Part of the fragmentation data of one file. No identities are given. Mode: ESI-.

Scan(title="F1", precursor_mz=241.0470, ms2={157.0307: 100, 167.0479: 22, 195.0439: 44, 196.0526: 32, 199.0394: 39})

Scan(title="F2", ms2={118.9659: 14, 146.9612: 100, 174.9559: 73})

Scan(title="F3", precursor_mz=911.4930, ms2={471.5003: 5, 568.1179: 4, 585.9345: 51, 586.9009: 26, 603.6774: 100, 604.3979: 44, 605.3261: 7, 731.6069: 9, 732.5923: 5, 748.0170: 4, 749.6782: 72, 750.4021: 40, 751.2909: 12, 765.5410: 16, 766.4501: 10})

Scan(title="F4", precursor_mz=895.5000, ms2={455.4943: 41, 456.4080: 10, 569.5121: 18, 570.4717: 5, 587.5371: 43, 588.4216: 14, 715.5458: 5, 733.6090: 100, 734.4225: 27, 749.5201: 8})

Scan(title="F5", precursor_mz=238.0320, ms2={119.0474: 28, 121.0255: 23, 123.0065: 25, 123.0408: 20, 124.0373: 35, 128.0315: 27, 130.0843: 21, 135.0423: 38, 137.0221: 26, 139.1092: 62, 147.0410: 26, 150.0186: 100, 160.8374: 20, 163.0376: 23, 168.0302: 22, 171.0985: 32, 183.0074: 43, 203.0315: 20})
